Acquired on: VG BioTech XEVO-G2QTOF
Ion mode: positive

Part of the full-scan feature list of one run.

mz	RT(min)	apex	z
191.143	3.38	1.4e3	-
470.152	3.39	1.3e3	2
661.193	3.39	1.4e3	1
398.145	3.39	1.3e3	-
356.105	3.39	1.4e3	-
209.153	3.39	5.3e3	1
163.038	3.40	6.4e4	1
370.114	3.40	1.4e3	-
355.102	3.40	7.9e3	-
193.071	3.40	2.3e3	-
181.049	3.40	1.8e3	1
391.043	3.40	1.7e3	1
400.159	3.40	1.4e3	-
179.033	3.40	6.1e3	1
353.086	3.40	4.2e3	-
393.057	3.40	2.9e3	1
370.111	3.41	1.2e3	-
177.054	3.43	1.4e3	-
207.065	3.43	5.8e3	1
225.075	3.44	1.3e3	-
240.159	3.45	1.1e5	-
241.162	3.45	1.6e4	1
140.107	3.46	1.7e3	1
611.161	3.46	1.7e4	1
226.151	3.46	1.1e3	-
95.085	3.46	1.4e3	-
135.116	3.47	3.1e3	1
207.138	3.47	6.1e4	1
387.201	3.47	8.4e3	1
113.059	3.47	1.3e3	-
225.148	3.47	6.8e3	-
161.132	3.47	4.1e3	-
147.116	3.47	1.9e3	-
119.085	3.47	1.2e3	-
149.096	3.47	5.2e3	1
163.111	3.47	4.0e3	1
369.190	3.47	2.2e3	-
189.127	3.48	8.5e3	1
179.143	3.48	1.7e3	1
425.157	3.48	4.0e3	1
289.079	3.48	1.1e3	-
165.127	3.48	1.7e3	-
123.080	3.48	1.4e3	-
432.259	3.49	2.3e3	-
595.166	3.49	4.9e3	-
209.153	3.49	2.2e3	-
596.173	3.50	1.4e3	-
596.168	3.51	1.2e3	-
147.044	3.51	6.7e3	-
339.108	3.52	1.9e3	-
235.180	3.53	5.1e4	-
645.144	3.53	1.5e3	-
236.184	3.53	8.5e3	-
197.117	3.54	4.3e3	1
359.171	3.55	2.9e3	-
175.148	3.56	2.1e3	-
625.177	3.58	1.2e3	1
265.107	3.60	2.3e3	1
401.159	3.61	4.6e3	-
205.086	3.61	2.0e3	1
158.961	3.62	1.1e3	-
289.082	3.62	1.9e3	1
271.071	3.63	1.3e3	-
666.223	3.64	2.3e3	-
224.164	3.64	1.1e3	-
932.241	3.64	1.2e3	-
391.080	3.67	1.7e3	1
636.245	3.67	2.3e3	-
465.101	3.68	3.7e3	1
177.054	3.69	3.6e3	-
369.117	3.69	1.2e3	1
664.208	3.70	2.0e3	-
387.200	3.71	1.3e3	-
189.126	3.71	1.5e3	-
664.197	3.71	1.1e3	-
242.174	3.73	1.8e3	1
425.157	3.73	1.2e3	-
916.246	3.73	4.4e3	1
917.262	3.73	1.3e3	-
391.078	3.73	1.2e3	-
611.160	3.75	1.2e4	1
209.153	3.76	1.2e3	-
295.093	3.76	1.9e3	1
137.095	3.77	2.9e3	1
226.171	3.77	1.4e3	-
224.164	3.78	9.9e4	1
147.043	3.79	8.7e3	-
481.181	3.81	4.3e3	1
197.117	3.81	2.7e3	1
359.169	3.82	1.8e3	1
371.205	3.83	7.8e3	-
533.259	3.83	7.7e3	1
209.153	3.83	9.4e3	1
678.222	3.84	1.5e3	-
372.209	3.84	1.7e3	-
622.267	3.84	4.1e3	-
208.140	3.85	1.3e3	-
387.200	3.85	3.3e3	-
623.270	3.85	1.3e3	-
207.137	3.86	9.0e3	-
369.190	3.86	1.2e3	1
225.148	3.86	2.1e4	1
189.126	3.86	2.2e3	-
425.156	3.87	2.6e3	1
1034.403	3.87	5.3e3	1
651.218	3.87	2.2e3	-
648.211	3.88	6.3e4	1
1035.391	3.88	1.4e3	-
1035.430	3.88	1.2e3	1
633.221	3.89	2.1e3	-
634.220	3.89	1.2e3	-
632.216	3.90	6.1e3	-
611.160	3.91	8.5e3	1
177.054	3.91	1.2e3	1
303.049	3.91	3.7e3	-
465.101	3.91	2.6e3	-
624.283	3.91	1.6e3	1
182.080	3.92	2.1e3	-
612.165	3.92	2.5e3	-
314.138	3.92	3.4e3	-
612.154	3.93	1.2e3	1
158.960	3.93	1.2e3	-
483.195	3.93	1.1e3	-
192.146	3.94	1.4e3	-
133.101	3.94	4.5e3	1
210.156	3.95	1.5e3	-
191.142	3.95	9.5e3	-
137.096	3.95	1.2e3	-
225.148	3.97	1.2e3	-
633.219	3.97	1.7e3	1
632.215	3.98	4.8e3	-
433.111	3.99	1.9e3	-
345.152	3.99	1.3e3	-
344.148	4.00	5.4e3	-
582.158	4.00	1.3e3	-
371.205	4.00	7.8e3	1
581.150	4.01	5.4e3	-
209.153	4.01	1.6e4	1
533.259	4.01	6.8e3	1
345.151	4.01	1.2e3	1
582.151	4.02	1.6e3	-
595.165	4.05	1.4e3	-
226.180	4.05	4.4e3	-
182.190	4.06	1.3e3	-
611.162	4.06	1.1e3	-
195.137	4.07	1.2e3	-
303.049	4.08	7.0e4	1
465.102	4.08	3.8e4	1
606.274	4.09	2.6e3	1
533.259	4.10	2.3e3	1
211.169	4.10	3.3e3	-
535.276	4.10	1.4e3	1
897.207	4.11	6.2e3	-
193.157	4.11	1.3e3	-
210.156	4.11	1.1e3	-
371.205	4.11	3.7e3	-
578.315	4.11	1.7e3	1
137.095	4.11	1.7e3	1
191.142	4.11	9.6e3	1
287.054	4.11	1.4e4	1
373.220	4.11	1.2e3	-
209.153	4.11	6.8e3	-
981.360	4.11	1.9e3	1
133.101	4.12	4.6e3	1
449.107	4.12	2.0e5	1
533.259	4.12	2.4e3	-
898.211	4.12	2.5e3	1
451.102	4.15	2.7e3	-
666.220	4.19	1.1e3	-
506.202	4.20	4.1e3	1
344.149	4.20	3.5e3	-
503.248	4.20	1.1e3	-
158.961	4.21	1.1e3	-
552.106	4.23	2.4e3	-
303.050	4.23	2.8e3	1
551.104	4.23	9.9e3	-
207.065	4.25	1.5e3	-
321.098	4.26	1.1e3	1
245.092	4.26	1.1e4	-
292.101	4.26	3.4e3	-
130.065	4.27	1.7e3	-
291.098	4.27	2.1e4	-
188.071	4.27	1.5e3	-
273.087	4.27	7.3e3	1
246.096	4.28	1.9e3	-
209.153	4.28	2.8e4	1
151.112	4.29	1.9e3	-
371.206	4.29	1.1e4	1
236.144	4.29	1.1e3	-
493.186	4.30	2.7e3	1
254.154	4.30	1.6e3	-
650.228	4.31	3.7e3	1
655.172	4.32	1.2e3	1
785.196	4.32	1.5e3	1
401.160	4.33	1.8e3	1
650.217	4.33	2.0e3	-
666.223	4.34	2.8e3	-
512.205	4.34	1.1e3	-
483.201	4.34	1.1e4	-
512.194	4.34	1.4e3	-
291.094	4.35	1.3e3	-
511.197	4.35	4.6e3	-
484.205	4.35	3.2e3	1
409.163	4.36	1.9e3	1
133.101	4.36	8.8e3	-
137.096	4.36	2.5e3	1
191.143	4.37	1.9e4	1
137.093	4.37	2.3e3	1
287.055	4.37	2.6e3	1
484.209	4.38	1.4e3	-
416.264	4.38	1.4e3	-
787.210	4.41	1.6e3	-
479.118	4.42	1.5e3	-
648.212	4.43	1.3e4	1
317.065	4.43	2.2e3	1
163.148	4.43	1.2e3	-
209.153	4.43	2.5e4	1
409.162	4.44	3.5e3	-
151.112	4.44	1.5e3	1
371.206	4.44	5.1e3	-
499.195	4.44	2.4e3	-
416.264	4.45	2.1e3	-
499.194	4.46	1.5e3	-
650.223	4.46	1.9e3	-
271.060	4.49	2.5e3	-
433.112	4.49	2.3e4	1
630.201	4.50	2.9e3	-
594.310	4.51	2.4e3	1
409.161	4.52	4.3e3	-
134.104	4.52	1.1e3	-
636.247	4.52	5.1e3	1
416.263	4.52	3.1e3	1
449.107	4.52	2.0e3	-
371.205	4.53	2.5e3	-
191.142	4.53	1.8e4	1
149.132	4.53	1.2e3	1
133.100	4.53	1.1e4	-
137.095	4.53	5.1e3	1
650.216	4.53	1.7e3	-
1018.410	4.53	1.6e3	-
648.211	4.54	1.3e4	1
211.168	4.54	3.0e3	-
817.219	4.56	1.4e3	1
301.070	4.57	1.9e3	-
463.123	4.57	3.4e4	1
817.204	4.58	1.3e3	-
604.257	4.65	1.4e3	1
632.217	4.66	5.6e4	1
630.202	4.66	2.3e3	-
648.212	4.66	5.3e3	1
450.111	4.67	1.5e3	-
449.107	4.68	6.1e3	-
616.168	4.71	2.9e3	-
449.111	4.73	1.2e3	-
632.221	4.73	3.1e3	-
643.171	4.73	2.2e3	-
209.154	4.74	1.9e3	-
457.208	4.74	2.8e3	1
632.216	4.75	2.7e3	-
818.283	4.77	1.4e3	-
648.214	4.79	2.8e4	1
661.252	4.80	1.2e3	-
207.066	4.80	1.5e3	-
457.207	4.80	1.7e3	-
662.249	4.81	5.6e3	1
158.961	4.81	1.1e3	-
691.226	4.82	1.8e3	-
649.231	4.83	1.5e3	-
690.224	4.83	6.0e3	-
209.154	4.87	2.0e3	-
648.213	4.87	3.0e4	1
207.066	4.89	2.6e3	-
656.171	4.90	3.1e3	-
609.170	4.90	1.4e3	-
501.214	4.90	1.2e3	-
655.167	4.91	9.5e3	-
483.205	4.91	1.6e3	-
609.161	4.92	1.2e3	-
421.188	4.92	1.6e3	-
133.101	4.92	1.5e3	-
191.143	4.93	6.8e3	1
439.197	4.93	4.7e3	1
457.207	4.93	4.0e3	-
502.266	4.93	1.3e3	-
630.271	4.96	1.6e3	1
620.252	4.96	2.6e3	-
648.223	4.97	1.3e3	-
211.169	4.98	1.3e3	-
249.185	4.98	3.1e3	1
411.239	4.98	1.1e3	-
335.113	5.05	1.3e3	1
626.168	5.07	1.3e3	-
528.187	5.07	1.5e3	-
527.193	5.08	7.1e3	1
607.150	5.08	1.1e4	-
509.181	5.08	3.2e3	-
625.162	5.08	4.8e3	-
545.202	5.08	1.2e3	-
630.277	5.08	1.5e3	1
608.154	5.09	3.5e3	-
191.144	5.09	1.4e3	-
1256.381	5.10	1.3e3	-
635.229	5.11	1.9e3	-
528.202	5.11	1.3e3	-
632.218	5.11	6.6e4	1
1256.372	5.11	1.4e3	1
607.163	5.16	1.7e3	-
314.137	5.17	1.4e3	-
510.185	5.18	1.3e3	-
481.186	5.18	1.1e3	-
491.170	5.18	1.6e3	-
648.173	5.19	1.2e3	-
646.250	5.20	2.2e3	-
761.259	5.25	1.2e3	1
607.150	5.25	2.4e3	-
610.159	5.26	1.1e3	-
636.320	5.27	1.3e3	-
509.182	5.27	6.6e3	1
1138.368	5.30	4.4e3	1
465.192	5.30	3.1e3	1
512.201	5.30	3.0e3	-
609.166	5.31	1.5e4	-
593.157	5.31	5.7e3	1
494.189	5.31	2.5e3	-
511.197	5.31	1.0e4	-
529.208	5.31	1.4e3	-
591.155	5.31	4.9e4	1
465.181	5.31	1.8e3	-
1137.364	5.31	7.4e3	-
610.169	5.31	4.5e3	-
493.186	5.32	7.7e3	-
483.202	5.32	3.5e3	-
533.261	5.32	1.7e3	-
611.166	5.32	1.7e3	-
1139.381	5.33	1.4e3	-
737.338	5.36	1.2e3	1
609.154	5.38	1.8e3	-
592.155	5.40	1.1e3	-
690.225	5.41	1.2e3	1
678.267	5.42	1.1e3	1
639.192	5.49	1.7e3	-
111.020	5.49	1.1e3	-
527.192	5.55	2.0e4	-
545.203	5.55	5.5e3	1
666.186	5.55	1.3e3	-
528.195	5.55	6.2e3	-
627.157	5.55	1.2e3	1
525.269	5.55	1.2e3	1
625.160	5.55	1.2e4	-
1151.344	5.56	1.5e3	1
626.163	5.56	3.9e3	-
529.198	5.56	1.3e3	-
509.180	5.57	2.0e3	-
529.207	5.58	1.1e3	-
626.172	5.59	1.5e3	-
607.150	5.60	5.4e3	1
528.202	5.61	1.5e3	-
608.151	5.62	1.7e3	-
674.229	5.63	1.5e4	1
509.181	5.70	2.1e3	1
637.328	5.70	1.4e3	1
636.321	5.71	3.9e3	-
111.020	5.71	1.3e3	-
637.321	5.72	1.6e3	-
597.202	5.81	1.9e3	-
674.232	5.81	1.1e3	-
1139.384	5.85	1.2e3	-
497.238	5.86	1.5e3	-
512.201	5.86	2.3e3	-
249.185	5.86	1.4e3	1
1217.322	5.86	1.2e3	-
530.212	5.87	1.6e3	-
609.165	5.87	5.1e4	1
483.202	5.87	2.5e4	1
511.197	5.87	8.1e3	-
1119.355	5.87	3.8e3	1
1137.365	5.87	1.6e4	-
650.193	5.88	2.4e3	1
1138.368	5.88	9.9e3	1
529.209	5.88	5.2e3	-
512.199	5.89	2.5e3	-
485.207	5.89	1.4e3	-
612.168	5.89	1.2e3	-
690.222	5.92	1.5e3	1
611.160	5.96	1.5e3	-
611.166	5.97	1.2e3	-
662.264	6.00	1.9e3	-
509.183	6.02	1.3e3	-
609.162	6.02	1.8e3	-
623.199	6.10	1.1e3	-
675.217	6.23	2.0e3	-
674.228	6.26	1.7e4	1
674.224	6.44	1.3e3	-
494.189	6.62	5.4e3	-
549.152	6.62	1.4e3	1
527.191	6.62	4.2e3	-
493.185	6.62	1.8e4	-
511.196	6.63	2.6e3	1
527.182	6.66	1.3e3	-
177.055	7.43	3.4e3	1
